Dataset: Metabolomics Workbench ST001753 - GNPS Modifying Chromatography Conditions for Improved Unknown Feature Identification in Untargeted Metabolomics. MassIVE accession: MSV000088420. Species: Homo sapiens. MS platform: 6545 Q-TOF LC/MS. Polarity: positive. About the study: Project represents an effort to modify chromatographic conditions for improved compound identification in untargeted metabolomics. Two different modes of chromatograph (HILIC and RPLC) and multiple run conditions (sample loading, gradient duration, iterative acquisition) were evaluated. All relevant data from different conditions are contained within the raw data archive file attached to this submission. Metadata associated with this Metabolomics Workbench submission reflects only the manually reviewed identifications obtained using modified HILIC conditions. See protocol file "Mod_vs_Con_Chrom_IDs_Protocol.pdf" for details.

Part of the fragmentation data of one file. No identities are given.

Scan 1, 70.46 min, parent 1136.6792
mass=184.073;height=16 mass=185.076;height=2 mass=550.324;height=1 mass=551.341;height=1 mass=566.327;height=1 mass=568.337;height=14 mass=569.341;height=12 mass=570.349;height=1 mass=590.318;height=3 mass=1136.673;height=100

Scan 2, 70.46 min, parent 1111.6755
mass=60.082;height=1 mass=104.108;height=1 mass=184.073;height=24 mass=346.172;height=1 mass=483.242;height=1 mass=526.323;height=1 mass=542.318;height=1 mass=544.339;height=12 mass=545.349;height=1 mass=550.329;height=1 mass=550.600;height=1 mass=566.321;height=1 mass=567.317;height=1 mass=568.338;height=16 mass=569.339;height=1 mass=590.316;height=3 mass=591.324;height=1 mass=1089.433;height=1 mass=1101.824;height=1 mass=1109.301;height=1 mass=1109.917;height=1 mass=1111.668;height=100

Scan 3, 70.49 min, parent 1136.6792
mass=60.082;height=1 mass=86.098;height=1 mass=104.107;height=1 mass=184.072;height=13 mass=185.075;height=2 mass=508.336;height=1 mass=527.297;height=1 mass=531.249;height=2 mass=544.331;height=2 mass=551.331;height=2 mass=566.318;height=2 mass=567.313;height=1 mass=568.339;height=17 mass=569.340;height=17 mass=590.318;height=8 mass=591.319;height=3 mass=644.268;height=1 mass=796.461;height=1 mass=1100.528;height=1 mass=1105.230;height=1 mass=1133.654;height=1 mass=1136.673;height=100

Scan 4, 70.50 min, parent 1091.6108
mass=86.096;height=1 mass=146.982;height=1 mass=184.072;height=2 mass=507.249;height=4 mass=531.245;height=2 mass=542.314;height=1 mass=544.343;height=3 mass=566.320;height=100 mass=567.322;height=9 mass=568.335;height=3 mass=590.321;height=70 mass=591.324;height=14

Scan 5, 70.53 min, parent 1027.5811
mass=44.050;height=1 mass=361.272;height=26 mass=362.272;height=3 mass=385.271;height=41 mass=386.276;height=3 mass=484.277;height=1 mass=502.290;height=57 mass=503.296;height=3 mass=508.279;height=1 mass=526.290;height=100 mass=527.294;height=7 mass=549.270;height=1 mass=590.319;height=2 mass=591.317;height=1 mass=1027.574;height=2

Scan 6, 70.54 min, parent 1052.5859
mass=44.050;height=1 mass=385.272;height=45 mass=386.275;height=35 mass=387.279;height=2 mass=508.279;height=1 mass=509.278;height=1 mass=526.291;height=95 mass=527.294;height=100 mass=528.296;height=5 mass=1052.578;height=2

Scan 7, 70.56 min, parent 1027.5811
mass=44.049;height=1 mass=361.272;height=31 mass=362.273;height=1 mass=385.271;height=43 mass=386.277;height=2 mass=502.291;height=51 mass=503.292;height=3 mass=526.291;height=100 mass=527.292;height=9 mass=544.324;height=1 mass=548.273;height=2 mass=549.277;height=1 mass=590.322;height=1 mass=1027.574;height=1

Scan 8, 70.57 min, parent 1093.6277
mass=104.106;height=1 mass=184.072;height=15 mass=288.151;height=1 mass=542.327;height=1 mass=549.276;height=1 mass=566.318;height=8 mass=567.323;height=11 mass=568.337;height=100 mass=569.342;height=5 mass=590.309;height=1 mass=592.328;height=1 mass=1078.289;height=1

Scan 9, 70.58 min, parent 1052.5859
mass=385.272;height=44 mass=386.275;height=34 mass=509.283;height=1 mass=526.291;height=89 mass=527.295;height=100 mass=528.295;height=5 mass=570.250;height=1 mass=1052.573;height=2

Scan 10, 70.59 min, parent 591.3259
mass=67.054;height=2 mass=69.069;height=2 mass=86.097;height=23 mass=87.099;height=10 mass=104.106;height=3 mass=109.064;height=3 mass=114.068;height=2 mass=119.085;height=3 mass=146.982;height=46 mass=147.983;height=5 mass=171.114;height=3 mass=184.069;height=2 mass=207.012;height=2 mass=385.274;height=4 mass=386.273;height=15 mass=407.254;height=5 mass=408.257;height=28 mass=409.262;height=2 mass=531.246;height=6 mass=532.250;height=100 mass=533.252;height=4 mass=591.325;height=74

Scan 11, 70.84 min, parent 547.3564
mass=41.039;height=5 mass=86.097;height=7 mass=88.038;height=7 mass=104.107;height=13 mass=105.109;height=4 mass=106.049;height=11 mass=120.965;height=36 mass=145.998;height=5 mass=164.007;height=50 mass=176.113;height=4 mass=184.072;height=48 mass=185.076;height=26 mass=186.077;height=26 mass=187.078;height=4 mass=323.180;height=6 mass=385.270;height=24 mass=407.254;height=26 mass=488.231;height=4 mass=502.321;height=4 mass=505.232;height=100 mass=529.341;height=9 mass=547.356;height=82

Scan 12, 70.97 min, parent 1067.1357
mass=104.107;height=59 mass=105.105;height=2 mass=184.071;height=4 mass=301.901;height=2 mass=302.902;height=3 mass=502.327;height=2 mass=520.339;height=45 mass=520.986;height=1 mass=521.346;height=21 mass=522.335;height=2 mass=542.310;height=5 mass=574.253;height=2 mass=575.281;height=1 mass=677.355;height=2 mass=1028.066;height=2 mass=1039.666;height=21 mass=1040.673;height=21 mass=1041.577;height=1 mass=1041.687;height=4 mass=1042.683;height=3 mass=1046.657;height=1 mass=1067.133;height=100

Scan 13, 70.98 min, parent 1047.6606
mass=86.097;height=10 mass=174.127;height=8 mass=185.071;height=1 mass=390.080;height=2 mass=466.372;height=4 mass=502.332;height=6 mass=520.334;height=10 mass=521.341;height=25 mass=522.336;height=4 mass=522.784;height=1 mass=523.353;height=2 mass=559.313;height=2 mass=711.404;height=5 mass=988.583;height=4 mass=1047.650;height=100

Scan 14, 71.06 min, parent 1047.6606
mass=86.096;height=8 mass=184.075;height=6 mass=266.093;height=4 mass=520.256;height=8 mass=520.337;height=33 mass=520.416;height=1 mass=520.975;height=3 mass=521.344;height=10 mass=522.349;height=17 mass=545.341;height=7 mass=576.253;height=1 mass=952.599;height=1 mass=988.578;height=6 mass=988.611;height=2 mass=989.595;height=2 mass=1047.656;height=100

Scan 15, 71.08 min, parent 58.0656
mass=42.034;height=100 mass=42.064;height=2 mass=42.472;height=6 mass=43.042;height=56 mass=58.066;height=40

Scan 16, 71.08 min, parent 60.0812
mass=42.033;height=11 mass=44.051;height=100 mass=44.077;height=1 mass=45.058;height=2 mass=60.082;height=29

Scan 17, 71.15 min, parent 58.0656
mass=42.034;height=100 mass=43.041;height=16 mass=56.049;height=24 mass=58.065;height=44

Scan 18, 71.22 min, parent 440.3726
mass=85.029;height=97 mass=227.126;height=14 mass=255.158;height=3 mass=269.171;height=1 mass=269.224;height=7 mass=279.263;height=7 mass=325.235;height=8 mass=337.202;height=2 mass=363.084;height=8 mass=381.298;height=36 mass=440.369;height=100

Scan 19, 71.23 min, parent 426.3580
mass=60.081;height=1 mass=85.030;height=100 mass=144.102;height=7 mass=155.141;height=5 mass=205.192;height=8 mass=241.138;height=2 mass=265.255;height=13 mass=269.175;height=1 mass=283.258;height=13 mass=367.280;height=34 mass=391.344;height=4 mass=394.176;height=3 mass=408.781;height=2 mass=426.354;height=73

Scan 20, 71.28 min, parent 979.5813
mass=62.060;height=15 mass=109.100;height=2 mass=205.189;height=2 mass=337.269;height=5 mass=361.267;height=6 mass=398.202;height=4 mass=416.217;height=3 mass=441.225;height=2 mass=459.254;height=2 mass=460.278;height=5 mass=464.223;height=3 mass=466.266;height=2 mass=478.289;height=55 mass=479.290;height=8 mass=484.278;height=9 mass=502.291;height=100 mass=503.292;height=9 mass=545.341;height=4 mass=567.327;height=2 mass=937.057;height=2 mass=971.635;height=1 mass=979.591;height=2

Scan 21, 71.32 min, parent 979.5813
mass=44.050;height=5 mass=62.059;height=6 mass=104.102;height=2 mass=198.048;height=4 mass=199.144;height=2 mass=337.270;height=14 mass=460.282;height=17 mass=461.274;height=3 mass=461.296;height=3 mass=478.292;height=75 mass=479.297;height=7 mass=479.530;height=1 mass=484.280;height=13 mass=502.291;height=100 mass=503.293;height=5 mass=503.375;height=1 mass=542.309;height=2 mass=543.334;height=2 mass=592.312;height=1 mass=686.334;height=2 mass=952.269;height=1 mass=979.567;height=2

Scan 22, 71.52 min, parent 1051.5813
mass=62.060;height=3 mass=97.102;height=3 mass=155.015;height=2 mass=173.015;height=3 mass=239.142;height=3 mass=385.273;height=7 mass=496.345;height=5 mass=508.283;height=22 mass=508.330;height=5 mass=518.319;height=8 mass=519.320;height=9 mass=526.241;height=5 mass=526.292;height=100 mass=526.720;height=2 mass=527.263;height=4 mass=527.297;height=15 mass=544.335;height=5 mass=647.425;height=3 mass=992.643;height=4 mass=1013.662;height=2 mass=1028.609;height=6 mass=1051.589;height=8

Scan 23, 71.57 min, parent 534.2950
mass=86.097;height=52 mass=99.044;height=3 mass=104.108;height=15 mass=162.100;height=11 mass=162.955;height=87 mass=184.073;height=4 mass=203.005;height=8 mass=222.021;height=7 mass=250.040;height=14 mass=263.231;height=6 mass=271.163;height=4 mass=276.166;height=4 mass=313.270;height=12 mass=357.651;height=3 mass=360.968;height=5 mass=400.973;height=7 mass=430.301;height=5 mass=475.220;height=96 mass=478.327;height=6 mass=494.232;height=2 mass=495.240;height=6 mass=534.295;height=100

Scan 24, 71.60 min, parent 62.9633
mass=46.970;height=62 mass=62.963;height=100

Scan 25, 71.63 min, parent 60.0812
mass=44.050;height=100 mass=44.193;height=1 mass=45.058;height=23 mass=60.081;height=30

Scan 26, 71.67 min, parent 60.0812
mass=42.034;height=10 mass=43.018;height=11 mass=43.043;height=11 mass=44.050;height=100 mass=45.021;height=9 mass=45.058;height=35 mass=60.082;height=13

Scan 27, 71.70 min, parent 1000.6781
mass=86.097;height=2 mass=104.108;height=3 mass=184.071;height=2 mass=383.261;height=1 mass=459.247;height=4 mass=470.848;height=1 mass=496.339;height=1 mass=518.184;height=1 mass=518.320;height=100 mass=519.324;height=13 mass=520.328;height=6 mass=530.316;height=3 mass=542.315;height=5 mass=548.272;height=1 mass=566.319;height=14 mass=567.310;height=1 mass=590.312;height=1 mass=636.228;height=1 mass=782.485;height=1 mass=984.546;height=2 mass=987.062;height=1 mass=1000.664;height=5

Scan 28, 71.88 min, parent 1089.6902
mass=86.097;height=1 mass=104.107;height=4 mass=184.073;height=9 mass=518.322;height=1 mass=519.320;height=1 mass=520.337;height=12 mass=521.340;height=1 mass=534.353;height=1 mass=542.320;height=2 mass=543.320;height=1 mass=552.345;height=1 mass=570.353;height=14 mass=571.354;height=1 mass=584.368;height=1 mass=592.335;height=1 mass=593.345;height=1 mass=612.269;height=1 mass=673.449;height=1 mass=1089.685;height=100

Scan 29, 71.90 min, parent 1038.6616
mass=86.098;height=4 mass=104.106;height=19 mass=105.108;height=2 mass=184.072;height=6 mass=460.253;height=2 mass=465.676;height=1 mass=483.245;height=2 mass=484.245;height=2 mass=496.336;height=2 mass=518.244;height=1 mass=518.319;height=11 mass=519.322;height=9 mass=520.338;height=41 mass=530.319;height=1 mass=542.321;height=23 mass=543.323;height=14 mass=544.333;height=1 mass=592.330;height=2 mass=593.341;height=2 mass=600.430;height=1 mass=623.439;height=3 mass=1038.656;height=100

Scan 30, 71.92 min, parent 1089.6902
mass=86.095;height=1 mass=104.107;height=4 mass=184.073;height=14 mass=518.319;height=1 mass=520.337;height=12 mass=542.321;height=1 mass=552.337;height=1 mass=570.355;height=13 mass=571.351;height=1 mass=592.336;height=2 mass=593.338;height=1 mass=673.451;height=1 mass=1089.686;height=100

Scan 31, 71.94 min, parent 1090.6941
mass=60.082;height=1 mass=104.107;height=6 mass=105.113;height=1 mass=184.072;height=15 mass=185.076;height=1 mass=287.132;height=1 mass=503.337;height=1 mass=519.321;height=1 mass=520.336;height=12 mass=521.339;height=7 mass=542.320;height=6 mass=543.326;height=1 mass=544.329;height=1 mass=552.342;height=1 mass=566.323;height=1 mass=570.353;height=9 mass=571.359;height=6 mass=592.335;height=10 mass=593.341;height=3 mass=673.442;height=1 mass=674.464;height=2 mass=1090.687;height=100

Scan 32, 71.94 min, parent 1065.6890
mass=104.107;height=6 mass=105.106;height=1 mass=184.072;height=12 mass=387.292;height=1 mass=493.262;height=1 mass=496.337;height=13 mass=520.337;height=4 mass=521.336;height=2 mass=531.326;height=1 mass=533.265;height=1 mass=538.290;height=1 mass=542.318;height=6 mass=543.328;height=2 mass=544.331;height=2 mass=546.343;height=1 mass=552.343;height=1 mass=566.318;height=3 mass=570.354;height=12 mass=592.333;height=3 mass=593.335;height=2 mass=771.727;height=1 mass=1065.684;height=100

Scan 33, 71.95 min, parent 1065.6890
mass=86.095;height=4 mass=104.108;height=4 mass=184.071;height=26 mass=185.075;height=1 mass=387.289;height=2 mass=478.322;height=1 mass=483.247;height=1 mass=496.335;height=13 mass=518.319;height=4 mass=519.315;height=2 mass=520.336;height=1 mass=521.345;height=2 mass=542.325;height=6 mass=543.326;height=1 mass=545.335;height=1 mass=566.319;height=5 mass=567.323;height=2 mass=570.351;height=11 mass=584.367;height=2 mass=592.336;height=2 mass=1039.654;height=2 mass=1065.682;height=100

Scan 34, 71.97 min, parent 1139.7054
mass=139.015;height=1 mass=184.072;height=19 mass=353.265;height=1 mass=478.331;height=1 mass=497.345;height=1 mass=500.278;height=1 mass=520.342;height=1 mass=521.324;height=2 mass=529.318;height=1 mass=533.259;height=1 mass=543.326;height=2 mass=544.341;height=1 mass=552.343;height=1 mass=566.318;height=2 mass=570.351;height=24 mass=571.356;height=3 mass=592.336;height=4 mass=593.345;height=2 mass=612.266;height=4 mass=1089.674;height=1 mass=1107.433;height=1 mass=1139.698;height=100

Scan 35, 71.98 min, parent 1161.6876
mass=86.096;height=4 mass=146.980;height=2 mass=159.089;height=2 mass=184.075;height=2 mass=533.261;height=13 mass=542.320;height=3 mass=567.322;height=2 mass=570.363;height=2 mass=584.370;height=2 mass=592.335;height=46 mass=593.068;height=1 mass=593.338;height=3 mass=614.316;height=3 mass=740.072;height=2 mass=986.360;height=3 mass=1060.356;height=1 mass=1112.688;height=4 mass=1141.604;height=2 mass=1142.652;height=2 mass=1143.498;height=2 mass=1159.679;height=2 mass=1161.679;height=100

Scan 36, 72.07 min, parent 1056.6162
mass=86.097;height=9 mass=130.078;height=4 mass=164.004;height=3 mass=198.049;height=5 mass=387.288;height=40 mass=388.293;height=42 mass=389.291;height=3 mass=496.332;height=3 mass=518.316;height=7 mass=520.331;height=5 mass=528.306;height=91 mass=529.309;height=100 mass=530.315;height=13 mass=531.327;height=3 mass=542.321;height=13 mass=550.296;height=3 mass=568.331;height=5 mass=572.271;height=10 mass=573.270;height=7 mass=590.324;height=4 mass=720.646;height=3 mass=1056.625;height=10

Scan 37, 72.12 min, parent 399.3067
mass=311.293;height=100 mass=399.307;height=35

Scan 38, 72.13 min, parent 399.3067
mass=311.293;height=100 mass=399.306;height=40

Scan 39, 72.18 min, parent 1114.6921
mass=86.096;height=2 mass=87.099;height=1 mass=104.105;height=1 mass=146.981;height=2 mass=184.072;height=1 mass=509.263;height=4 mass=510.270;height=2 mass=518.315;height=1 mass=546.351;height=1 mass=560.355;height=1 mass=561.377;height=1 mass=568.336;height=20 mass=569.340;height=18 mass=570.346;height=1 mass=1114.688;height=100

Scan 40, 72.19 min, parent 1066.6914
mass=104.107;height=8 mass=146.981;height=1 mass=184.072;height=14 mass=185.075;height=2 mass=496.334;height=1 mass=497.337;height=1 mass=518.322;height=4 mass=519.327;height=1 mass=520.337;height=7 mass=521.342;height=5 mass=522.345;height=1 mass=542.318;height=1 mass=546.355;height=9 mass=547.358;height=6 mass=568.336;height=10 mass=569.337;height=1 mass=570.344;height=1 mass=571.360;height=1 mass=650.454;height=1 mass=986.102;height=1 mass=1046.927;height=1 mass=1066.688;height=100

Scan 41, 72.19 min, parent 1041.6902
mass=86.096;height=1 mass=104.107;height=2 mass=184.073;height=12 mass=478.327;height=1 mass=496.339;height=12 mass=497.341;height=1 mass=518.318;height=1 mass=528.336;height=1 mass=546.355;height=13 mass=547.356;height=1 mass=649.453;height=1 mass=1041.689;height=100

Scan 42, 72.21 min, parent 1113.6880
mass=86.096;height=2 mass=104.106;height=1 mass=146.982;height=2 mass=184.073;height=1 mass=509.263;height=5 mass=518.320;height=1 mass=568.336;height=30 mass=569.343;height=3 mass=1113.685;height=100

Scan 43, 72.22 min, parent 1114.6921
mass=86.096;height=2 mass=104.106;height=1 mass=146.982;height=2 mass=147.984;height=1 mass=497.317;height=1 mass=509.263;height=3 mass=510.264;height=2 mass=517.939;height=1 mass=518.317;height=2 mass=519.321;height=1 mass=542.321;height=1 mass=546.354;height=1 mass=560.366;height=1 mass=568.336;height=21 mass=569.339;height=17 mass=570.347;height=1 mass=591.319;height=1 mass=1095.037;height=1 mass=1114.688;height=100

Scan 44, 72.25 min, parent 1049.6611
mass=104.107;height=2 mass=184.073;height=18 mass=496.343;height=1 mass=518.317;height=3 mass=519.326;height=1 mass=528.340;height=1 mass=542.318;height=2 mass=546.353;height=100 mass=547.355;height=8 mass=568.336;height=10 mass=569.337;height=6 mass=570.340;height=1 mass=1049.656;height=6

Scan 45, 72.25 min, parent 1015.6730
mass=62.964;height=1 mass=104.106;height=12 mass=124.998;height=1 mass=184.072;height=8 mass=185.075;height=1 mass=496.338;height=23 mass=502.328;height=4 mass=508.332;height=3 mass=511.353;height=1 mass=512.355;height=1 mass=518.315;height=10 mass=519.325;height=5 mass=520.336;height=20 mass=521.341;height=3 mass=530.324;height=3 mass=546.341;height=2 mass=547.352;height=1 mass=568.341;height=5 mass=617.160;height=1 mass=623.434;height=2 mass=764.449;height=1 mass=1015.670;height=100

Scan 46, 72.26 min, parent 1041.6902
mass=71.072;height=2 mass=104.107;height=8 mass=184.072;height=20 mass=478.322;height=2 mass=496.340;height=19 mass=497.339;height=3 mass=518.318;height=7 mass=519.323;height=3 mass=528.346;height=2 mass=530.316;height=1 mass=542.321;height=5 mass=543.327;height=1 mass=544.337;height=1 mass=546.351;height=14 mass=547.357;height=2 mass=566.312;height=1 mass=568.334;height=3 mass=569.334;height=4 mass=648.286;height=1 mass=989.257;height=2 mass=1026.148;height=1 mass=1041.684;height=100

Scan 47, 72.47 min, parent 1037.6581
mass=104.107;height=49 mass=104.144;height=2 mass=146.984;height=12 mass=184.072;height=7 mass=459.234;height=6 mass=478.319;height=2 mass=483.245;height=10 mass=496.345;height=16 mass=497.336;height=4 mass=518.265;height=3 mass=518.318;height=92 mass=519.323;height=10 mass=522.338;height=3 mass=534.287;height=4 mass=542.319;height=15 mass=543.734;height=2 mass=545.007;height=3 mass=545.331;height=7 mass=1013.549;height=2 mass=1013.634;height=5 mass=1029.701;height=2 mass=1037.652;height=100

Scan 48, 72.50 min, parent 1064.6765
mass=184.071;height=16 mass=497.346;height=36 mass=519.314;height=7 mass=544.332;height=2 mass=568.340;height=15 mass=1064.669;height=100

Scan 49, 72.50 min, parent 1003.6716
mass=104.108;height=40 mass=184.075;height=5 mass=469.335;height=2 mass=478.336;height=3 mass=496.338;height=10 mass=497.345;height=2 mass=508.334;height=29 mass=522.359;height=10 mass=991.674;height=3 mass=991.742;height=1 mass=992.679;height=5 mass=993.537;height=1 mass=993.666;height=2 mass=1001.597;height=2 mass=1003.665;height=100

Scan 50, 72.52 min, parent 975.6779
mass=184.074;height=20 mass=480.347;height=65 mass=496.338;height=100 mass=510.346;height=42 mass=518.527;height=5 mass=518.672;height=7 mass=583.440;height=26 mass=599.444;height=4

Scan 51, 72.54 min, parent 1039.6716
mass=82.876;height=12 mass=184.070;height=14 mass=184.102;height=1 mass=478.326;height=24 mass=496.337;height=58 mass=496.413;height=2 mass=497.336;height=6 mass=542.369;height=7 mass=544.328;height=100 mass=1017.107;height=5 mass=1039.662;height=95

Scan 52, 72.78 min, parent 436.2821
mass=44.050;height=100 mass=155.011;height=26 mass=265.176;height=14

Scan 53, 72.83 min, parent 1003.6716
mass=86.094;height=1 mass=104.107;height=12 mass=184.069;height=5 mass=478.336;height=1 mass=490.325;height=2 mass=496.223;height=1 mass=496.339;height=24 mass=497.340;height=3 mass=508.338;height=17 mass=510.358;height=1 mass=518.321;height=1 mass=519.318;height=1 mass=520.327;height=1 mass=522.351;height=1 mass=611.434;height=1 mass=754.990;height=1 mass=878.485;height=1 mass=942.493;height=1 mass=986.645;height=1 mass=991.672;height=4 mass=992.679;height=1 mass=1003.667;height=100

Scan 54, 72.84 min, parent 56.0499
mass=41.026;height=100 mass=56.050;height=47

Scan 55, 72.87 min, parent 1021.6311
mass=100.113;height=6 mass=104.107;height=79 mass=105.111;height=5 mass=106.111;height=4 mass=184.072;height=9 mass=185.069;height=4 mass=198.087;height=7 mass=236.060;height=5 mass=478.329;height=5 mass=496.339;height=100 mass=497.347;height=22 mass=499.345;height=7 mass=512.355;height=4 mass=518.318;height=23 mass=519.323;height=8 mass=525.350;height=5 mass=534.288;height=7 mass=601.437;height=3 mass=825.345;height=3 mass=1013.651;height=6 mass=1014.661;height=5 mass=1021.636;height=67

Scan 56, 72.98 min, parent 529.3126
mass=44.050;height=100 mass=45.053;height=7 mass=62.061;height=36 mass=81.070;height=3 mass=91.056;height=4 mass=93.069;height=4 mass=94.073;height=3 mass=104.107;height=18 mass=107.086;height=4 mass=120.086;height=3 mass=135.116;height=3 mass=145.102;height=3 mass=147.119;height=3 mass=216.060;height=3 mass=314.259;height=4 mass=357.297;height=10 mass=387.288;height=12 mass=388.291;height=71 mass=389.290;height=2 mass=471.245;height=5 mass=511.297;height=3 mass=529.313;height=7

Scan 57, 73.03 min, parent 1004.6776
mass=60.081;height=5 mass=87.099;height=4 mass=104.106;height=14 mass=184.071;height=4 mass=479.311;height=3 mass=490.329;height=5 mass=496.337;height=10 mass=497.341;height=8 mass=508.344;height=4 mass=509.340;height=2 mass=518.322;height=11 mass=519.324;height=2 mass=522.351;height=13 mass=523.349;height=5 mass=524.360;height=9 mass=525.360;height=3 mass=526.368;height=3 mass=544.331;height=4 mass=545.343;height=4 mass=551.297;height=2 mass=991.679;height=3 mass=1004.673;height=100

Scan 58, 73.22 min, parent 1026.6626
mass=104.107;height=11 mass=184.072;height=11 mass=185.071;height=1 mass=518.327;height=2 mass=519.310;height=1 mass=522.353;height=6 mass=523.357;height=5 mass=529.342;height=3 mass=544.329;height=1 mass=546.353;height=72 mass=546.454;height=1 mass=547.358;height=100 mass=548.362;height=3 mass=568.335;height=8

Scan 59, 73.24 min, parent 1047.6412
mass=104.106;height=7 mass=184.070;height=1 mass=496.339;height=3 mass=509.260;height=3 mass=518.321;height=2 mass=522.345;height=3 mass=544.336;height=14 mass=545.343;height=2 mass=546.352;height=17 mass=547.353;height=2 mass=568.284;height=3 mass=568.335;height=100 mass=569.339;height=10

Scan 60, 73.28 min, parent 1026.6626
mass=104.107;height=18 mass=184.072;height=20 mass=486.299;height=7 mass=496.337;height=4 mass=497.330;height=4 mass=497.352;height=3 mass=505.336;height=5 mass=518.321;height=29 mass=519.324;height=4 mass=521.343;height=3 mass=522.354;height=40 mass=522.837;height=2 mass=523.353;height=48 mass=544.333;height=8 mass=546.354;height=100 mass=547.357;height=95 mass=548.356;height=7 mass=568.329;height=32 mass=569.335;height=8 mass=570.339;height=3 mass=987.512;height=3 mass=993.963;height=3

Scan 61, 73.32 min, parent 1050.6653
mass=86.095;height=2 mass=104.107;height=8 mass=184.072;height=3 mass=185.077;height=1 mass=509.258;height=1 mass=511.356;height=1 mass=518.319;height=2 mass=528.338;height=1 mass=529.343;height=2 mass=546.225;height=1 mass=546.354;height=91 mass=547.357;height=100 mass=548.362;height=6 mass=568.336;height=32 mass=569.337;height=4 mass=570.340;height=2

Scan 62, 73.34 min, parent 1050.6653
mass=104.107;height=13 mass=105.109;height=2 mass=184.073;height=1 mass=509.252;height=2 mass=518.319;height=11 mass=519.323;height=3 mass=522.351;height=1 mass=523.359;height=1 mass=528.334;height=1 mass=529.343;height=2 mass=542.319;height=4 mass=544.334;height=4 mass=545.335;height=1 mass=546.354;height=75 mass=547.211;height=2 mass=547.358;height=100 mass=548.358;height=7 mass=568.335;height=64 mass=569.340;height=8 mass=570.348;height=5 mass=987.515;height=1 mass=1050.676;height=4

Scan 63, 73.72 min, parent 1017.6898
mass=104.106;height=6 mass=125.001;height=2 mass=168.062;height=1 mass=184.072;height=19 mass=478.330;height=2 mass=496.335;height=15 mass=497.342;height=2 mass=504.341;height=1 mass=518.320;height=4 mass=522.352;height=21 mass=523.357;height=2 mass=533.336;height=1 mass=544.330;height=3 mass=545.343;height=1 mass=555.261;height=1 mass=579.312;height=1 mass=588.561;height=1 mass=625.452;height=4 mass=923.683;height=1 mass=958.968;height=2 mass=988.560;height=1 mass=1017.686;height=100
